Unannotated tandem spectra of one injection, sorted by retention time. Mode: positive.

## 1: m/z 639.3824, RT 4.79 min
622.3113:100 566.2494:54 510.1875:41 509.1842:26 454.1257:15 565.2481:15 336.1809:14 621.3107:12 623.3630:12 335.1775:11

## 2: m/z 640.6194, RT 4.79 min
623.3141:100 567.2537:25 511.1911:25 510.1883:19 566.2503:7 622.3135:7 454.1252:6 455.1277:5 624.3224:5 509.1837:4

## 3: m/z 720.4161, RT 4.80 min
643.2897:100 720.4133:70 661.2622:15 661.5256:15 184.0721:9 621.3070:8 100.1116:7

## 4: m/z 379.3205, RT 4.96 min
339.3437:100 379.3186:84 250.9767:13 267.2633:4 237.0269:2 339.2891:2 127.0880:2

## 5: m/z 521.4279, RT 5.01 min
458.4203:100 521.4317:38 417.1594:26 325.3091:21 59.0622:17 174.1485:4 361.0950:3 165.0299:3 335.1747:2 147.0197:2

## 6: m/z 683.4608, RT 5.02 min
683.4606:100 623.3160:11 521.4311:10 417.1573:9 643.2925:9 59.0622:8 521.2029:4 458.4223:3 521.3419:2 521.3980:2

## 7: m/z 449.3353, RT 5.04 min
59.0622:100 449.3362:40 149.0217:26 419.3118:21 392.2875:13 409.3466:12 419.3496:11 391.2857:7 419.3301:4 125.0643:4

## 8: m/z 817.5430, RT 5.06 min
817.5486:100 688.3947:32 219.1741:28 800.5204:17 744.4578:15 179.1060:14 470.2284:11 632.3313:10 526.2903:9 582.3538:7

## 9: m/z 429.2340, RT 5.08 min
354.3738:100 429.2404:22 376.3577:17 284.2968:15 165.0888:3 165.0949:2

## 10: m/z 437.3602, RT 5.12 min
413.2630:100 149.0224:64 392.2867:63 425.3344:42 150.0247:21 167.0309:9 280.1613:7 279.1605:7 301.1382:6 420.3151:5

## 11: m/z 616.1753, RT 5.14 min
616.1767:100 557.1625:14 517.3536:13 540.4237:7 571.3320:2 498.1543:2 540.4055:2 540.3632:1 489.3720:1 505.3625:1

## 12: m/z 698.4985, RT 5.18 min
639.4554:100 638.4509:72 515.4622:56 514.4586:50 656.1674:13 519.3673:8 385.2956:7 653.4367:5 653.4709:4 501.3586:4

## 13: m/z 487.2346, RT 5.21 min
417.1567:100 487.2349:33 449.3426:31 361.0952:12 147.0183:9 165.0281:8 147.1168:7 165.0885:7 449.2871:7 391.2818:6

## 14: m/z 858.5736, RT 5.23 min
820.5460:100 858.5719:62 761.4694:22 800.5808:18 637.4776:12 673.5163:9 630.4409:7 571.3719:5 283.0199:5 59.0623:4

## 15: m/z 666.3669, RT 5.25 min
666.3684:100 599.5024:65 621.3116:60 608.4651:19 313.2742:11 509.1879:7 565.2467:6 436.3419:4 599.4314:4 184.0709:2

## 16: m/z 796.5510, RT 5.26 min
796.5473:100 666.3655:31 621.3113:29 184.0715:16 599.5043:9 608.4635:9 509.1871:4 666.5092:3 737.4811:1 453.1213:1

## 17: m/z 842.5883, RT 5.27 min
842.5906:100 798.5626:28 184.0727:14 780.5504:7 824.5779:6 391.2832:3 796.5444:1 783.4536:1 524.3708:1 739.4383:1

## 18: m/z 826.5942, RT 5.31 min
822.5027:100 826.5909:89 808.5839:69 184.0729:20 436.3418:2

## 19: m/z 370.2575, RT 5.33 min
350.3418:100 353.3488:22 262.2505:6 216.9961:5 370.2528:5 184.0708:5 216.9756:4 198.9681:4 162.9472:3 93.0741:2

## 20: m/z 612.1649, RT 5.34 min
299.0615:100 355.0694:77 297.0829:67 612.1646:61 223.0629:29 595.1396:22 350.3426:18 373.0805:15 281.0488:15 225.0429:10

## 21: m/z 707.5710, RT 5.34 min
707.5662:100 616.1777:65 648.4965:19 524.5055:11 557.1601:7 299.0583:7 676.2249:6 355.0691:6 297.0835:4 498.1550:3

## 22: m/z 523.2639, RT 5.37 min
523.2603:100 159.0802:64 215.0837:11 131.0849:11 159.0205:10 107.0491:5 253.1201:4 131.0475:4 144.0570:3 133.0640:3

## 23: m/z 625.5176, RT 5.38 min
625.5182:100 523.2604:61 159.0810:11 339.2912:10 159.0207:3 523.3634:3 523.3879:2 215.0848:2 144.0575:2 253.1214:2

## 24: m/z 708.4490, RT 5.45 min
708.4454:100 679.3951:32 621.3452:12 88.1132:10 649.4957:2 340.3554:2 679.4952:2 643.3248:2 679.5512:2 184.0723:1

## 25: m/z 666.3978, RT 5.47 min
621.3415:100 429.3718:68 621.3137:49 447.3433:32 666.4069:22 149.0224:15 649.3436:12 165.0899:10 401.3375:9 565.2491:7

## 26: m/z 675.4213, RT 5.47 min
653.4404:100 675.4222:61 670.4658:35 519.3656:5 184.0724:4 119.0850:4 621.3475:3 616.1761:3 615.1873:2 385.2965:2

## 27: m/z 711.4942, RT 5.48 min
701.5580:100 652.4675:41 184.0732:38 528.4740:25 59.0624:12 683.5441:3

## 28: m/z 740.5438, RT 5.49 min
711.4939:100 711.5360:94 740.5436:86 652.4667:36 528.4731:23 88.1133:7 701.5594:5 313.2703:5 557.5103:3 350.3426:3

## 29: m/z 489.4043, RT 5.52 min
469.3638:100 419.3505:19 489.4028:15 433.3684:13 479.3777:12 391.3564:7 461.3545:6 59.0622:5 289.2911:3 373.3398:3

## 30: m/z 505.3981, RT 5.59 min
59.0623:100 505.3986:74 445.3664:52 428.3757:36 427.3530:11 203.1261:10 445.2748:7 204.1267:6 165.0921:6 447.3955:5

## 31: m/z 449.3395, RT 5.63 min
59.0621:100 447.3472:73 447.3815:52 149.0233:43 429.3672:19 165.0899:13 289.1806:11 430.3798:10 307.1931:6 431.3846:6

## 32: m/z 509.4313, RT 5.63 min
451.3753:100 449.3565:50 391.3180:35 373.3081:27 293.2121:25 279.1906:24 447.3435:23 177.0932:22 409.3261:20 151.0765:18

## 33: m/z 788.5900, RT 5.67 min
730.5375:100 184.0730:26

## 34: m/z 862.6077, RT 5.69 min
854.5701:100 804.5556:62 184.0733:36 862.6042:19

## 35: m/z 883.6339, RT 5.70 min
878.5593:100 883.6284:58 695.4921:11 819.4805:7 804.5493:5 782.5565:5 184.0722:5 601.5164:4 100.1124:4 694.4894:2

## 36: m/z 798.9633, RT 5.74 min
780.5505:100 184.0731:83 124.9994:3 391.2841:3 494.3254:2

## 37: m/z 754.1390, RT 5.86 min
184.0720:100 717.5889:91 699.5803:8 726.5553:2

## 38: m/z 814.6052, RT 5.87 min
756.5536:100 778.5345:28 814.6057:20 184.0726:19 719.4599:4 595.4685:4 806.5691:4 780.5544:3 781.5560:3 673.5094:2

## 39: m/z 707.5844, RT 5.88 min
707.5862:100 627.5318:88 184.0730:33 186.0769:20 185.0754:16 701.5579:15 341.3045:8 187.0800:3 689.5773:3

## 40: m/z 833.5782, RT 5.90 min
833.5797:100 184.0731:17 185.0759:5 186.0769:3 830.8978:1

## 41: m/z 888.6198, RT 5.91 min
628.5371:100 830.5698:56 627.5337:55 341.3041:8 184.0720:7 342.3077:4

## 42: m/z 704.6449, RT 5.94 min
184.0730:100 185.0759:31 686.5660:6 702.3221:4 124.9996:4

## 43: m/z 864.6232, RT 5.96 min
806.5686:100 864.6192:17 184.0724:14

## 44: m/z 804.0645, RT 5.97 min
184.0727:100 783.5717:80 745.4763:68 621.4844:61 782.5676:53 784.5751:38 599.5017:11 185.0764:6 801.9744:6 146.9811:5

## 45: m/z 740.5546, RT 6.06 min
740.5461:100 599.5037:71 184.0733:23 729.5897:9

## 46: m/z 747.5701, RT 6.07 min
747.5621:100 599.5032:84 740.5429:69 184.0729:28 185.0751:6 186.0762:3 386.2761:2

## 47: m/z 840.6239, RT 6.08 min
782.5692:100 840.6144:30 776.5782:19 184.0728:16

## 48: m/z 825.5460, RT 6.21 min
811.5837:100 812.5939:85 184.0723:26 550.3262:17 478.3316:15 783.5643:12 806.5779:11 782.5685:11 623.5060:7 808.5718:7

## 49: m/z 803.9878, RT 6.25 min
184.0727:100 782.5688:71 758.5690:40 621.4843:23 783.5728:23 745.4755:22 784.5739:9 759.5713:8 124.9991:6 496.3380:5

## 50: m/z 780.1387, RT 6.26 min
184.0733:100 758.5706:61 759.5737:47 760.5748:25 125.0003:5 185.0749:3 496.3389:3 575.5039:3 721.4760:3 761.5799:2

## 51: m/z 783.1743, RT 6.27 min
184.0734:100 185.0757:20 781.0658:9 125.0003:8 184.9610:5 86.0980:3 780.0635:3 496.3389:2

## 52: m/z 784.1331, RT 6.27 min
184.0734:100 185.0764:25 186.0777:5 125.0002:4 782.0652:3

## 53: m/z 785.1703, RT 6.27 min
184.0737:100 185.0765:27 186.0777:13 783.5714:6 124.9997:3

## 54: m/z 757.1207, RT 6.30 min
184.0730:100 755.5731:5

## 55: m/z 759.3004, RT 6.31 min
184.0728:100 185.0751:25 757.1403:15 125.0000:9 184.9598:7 86.0975:4 184.8643:4 496.3383:3 184.8505:3 497.3419:3

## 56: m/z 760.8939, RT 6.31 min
184.0729:100 185.0757:40 186.0773:19 758.1382:8 124.9995:4

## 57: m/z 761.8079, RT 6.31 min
184.0733:100 185.0761:40 186.0775:27 759.1401:4 187.0802:3 124.9993:3

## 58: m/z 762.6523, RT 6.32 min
184.0727:100 185.0757:44 186.0771:42 187.0797:9

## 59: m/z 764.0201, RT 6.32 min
623.5020:100 579.5326:36 184.0723:8 186.0774:4 185.0760:4

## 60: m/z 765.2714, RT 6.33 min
624.5045:100 623.5031:69 579.5333:42 580.5363:36 763.5798:6 762.5809:4 748.5455:2

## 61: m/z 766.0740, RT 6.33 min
624.5051:100 580.5374:35 625.5089:27 579.5343:22 623.5034:15 581.5379:8 758.5665:8 764.5261:6 184.0717:3

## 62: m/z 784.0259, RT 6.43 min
184.0739:100 782.0754:18 185.0748:12 125.0008:8 184.9613:7 599.5031:6 522.3569:5 184.8645:3 185.1702:3 740.5242:3

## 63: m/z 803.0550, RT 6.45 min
794.5767:100 605.5511:77 785.5898:48 784.5863:44 184.0731:43 786.5884:30 790.5677:24 758.5684:24 625.5157:24 780.5471:17

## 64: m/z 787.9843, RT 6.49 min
184.0730:100 185.0756:32 782.5676:25 186.0769:22 785.0692:4 187.0797:3 124.9994:3

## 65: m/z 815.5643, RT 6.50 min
787.5927:100 184.0728:23 788.5946:20 185.0765:8 186.0776:5 478.3254:3 808.5791:3 552.3398:2

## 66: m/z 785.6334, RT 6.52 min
184.0730:100 185.0754:32 783.0732:17 124.9997:8 184.9603:6 86.0975:3 184.8505:3 184.8645:3

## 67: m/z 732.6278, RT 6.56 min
184.0732:100 185.0758:10

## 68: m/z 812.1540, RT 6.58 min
184.0734:100 185.0763:21 792.5896:19 186.0772:10 124.9996:3 810.0022:2 809.5904:2

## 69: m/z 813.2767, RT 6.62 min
184.0729:100 808.5823:61 185.0758:16 186.0770:9 124.9995:4 496.3395:2

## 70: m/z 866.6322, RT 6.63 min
808.5830:100 813.6064:40 866.6371:18 184.0726:17 812.6061:12

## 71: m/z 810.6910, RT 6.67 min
184.0732:100 808.0024:12 185.0756:12 124.9997:5 186.0778:4 184.9606:4

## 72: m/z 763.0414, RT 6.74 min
184.0735:100 185.0766:28 186.0779:12 124.9998:4 760.5829:3 760.1528:2

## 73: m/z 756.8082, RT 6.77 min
184.0721:100 735.5876:13 615.5220:12 697.4659:10 734.5630:9 125.0000:5

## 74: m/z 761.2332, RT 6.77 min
184.0730:100 185.0751:20 759.1505:11 124.9999:9 184.9598:6 86.0976:4 184.8635:4 758.5682:3 758.1475:3 496.3387:3

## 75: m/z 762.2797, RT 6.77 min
184.0730:100 185.0759:34 186.0777:12 760.1490:6 124.9996:5 86.0975:2

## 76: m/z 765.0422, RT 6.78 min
184.0728:100 185.0759:44 186.0772:38 187.0803:7 580.5358:7 579.5316:5 762.5887:4 124.9996:3 761.1396:2

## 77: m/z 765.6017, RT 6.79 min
765.5960:100 184.0721:14 580.5381:9 186.0760:8 185.0756:8 763.5943:6 187.0792:3 579.5262:2 624.5135:1 625.5310:1

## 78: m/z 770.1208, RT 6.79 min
761.5872:100 184.0722:71 760.5828:60 762.5878:54 765.5986:31 185.0753:7 764.5960:4 763.5900:4 580.5359:4 186.0758:2

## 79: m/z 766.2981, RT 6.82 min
625.5172:100 700.5269:60 337.2737:30 184.0726:17 364.2613:11 559.5064:8 581.5402:7 339.2890:6 186.0794:3 460.2846:2

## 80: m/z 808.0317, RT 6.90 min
184.0730:100 786.6004:88 787.6024:58 788.6046:25 124.9990:4 185.0752:4 749.5070:3 524.3706:3 603.5338:3 625.5189:2

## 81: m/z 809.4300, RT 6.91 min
184.0731:100 786.5999:18 787.6054:17 788.6045:8 750.5106:4 749.5089:3 626.5187:3 789.6131:3 625.5170:3 185.0762:3

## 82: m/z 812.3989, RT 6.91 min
184.0732:100 185.0762:34 186.0777:12 810.0020:9 124.9997:4 810.6021:4 809.5881:2

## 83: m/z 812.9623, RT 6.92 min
184.0730:100 185.0760:33 186.0773:12 810.0029:5 124.9994:4

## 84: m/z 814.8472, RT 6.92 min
184.0729:100 812.6064:65 185.0761:36 186.0770:28 187.0804:6 812.0071:4

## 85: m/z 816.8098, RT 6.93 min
814.6122:100 184.0731:11 185.0766:5 186.0775:3

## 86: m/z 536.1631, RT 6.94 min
299.0615:100 536.1639:94 503.1069:33 519.1368:26 415.0362:24 344.9760:16 359.0271:11 167.0544:10 281.0508:10 239.0939:6

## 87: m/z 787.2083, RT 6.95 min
184.0730:100 185.0752:24 785.0834:13 124.9999:10 184.9602:6 86.0976:5 784.0768:4 184.8639:3 524.3701:3 184.8508:3

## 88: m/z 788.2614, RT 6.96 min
184.0732:100 185.0760:30 186.0777:9 786.0839:5 124.9998:4

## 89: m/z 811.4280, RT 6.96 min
184.0730:100 185.0756:25 809.0056:13 124.9998:6 184.9605:4 86.0974:2 525.3737:2

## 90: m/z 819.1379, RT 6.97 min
810.5995:100 811.6021:74 184.0729:57 185.0757:9 125.0000:2 786.5973:2 678.5493:2

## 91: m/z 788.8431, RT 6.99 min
184.0733:100 185.0762:44 186.0778:21 786.0819:10 124.9999:5

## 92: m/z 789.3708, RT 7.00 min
184.0737:100 185.0767:34 186.0778:21 787.0816:4 124.9996:3

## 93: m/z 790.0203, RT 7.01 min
184.0736:100 185.0765:36 186.0778:25 787.0785:4 187.0806:3 124.9998:3

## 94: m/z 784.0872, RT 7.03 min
184.0730:100 734.5695:26 738.5414:13 185.0769:6 718.5726:5 361.2735:4 378.2774:3 124.9997:2 782.5677:2

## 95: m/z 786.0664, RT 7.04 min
184.0730:100 784.0808:20 124.9998:8 184.9605:7 524.3701:6 185.0666:5 185.1672:4 184.8642:4 86.0978:3 184.8510:3

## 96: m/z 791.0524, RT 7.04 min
786.5999:100 184.0733:99 185.0759:10 186.0769:10 124.9996:4 524.3699:4 187.0810:2

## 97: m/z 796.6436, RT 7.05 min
184.0729:100 790.6116:63 787.6023:39 788.6069:38 786.5995:33 655.5566:23 791.6137:23 789.6125:16 627.5358:14 185.0759:7

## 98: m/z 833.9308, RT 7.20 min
184.0730:100 759.6348:71 813.6192:49 812.6157:46 759.5789:24 775.5242:11 814.6221:10 651.5304:10 185.0765:3 774.5060:3

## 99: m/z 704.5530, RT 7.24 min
563.5382:100 704.5569:99 702.5425:72 339.2891:33 561.5212:14 313.2739:12 364.2620:11 340.2933:5 184.0733:5 390.2745:4

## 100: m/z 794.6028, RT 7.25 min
794.5955:100 653.5505:52 184.0733:18 762.5995:4

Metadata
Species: Mus musculus
Time: 10 months
Treatment: maternal Western diet plus BPA
Material: plasma
Study: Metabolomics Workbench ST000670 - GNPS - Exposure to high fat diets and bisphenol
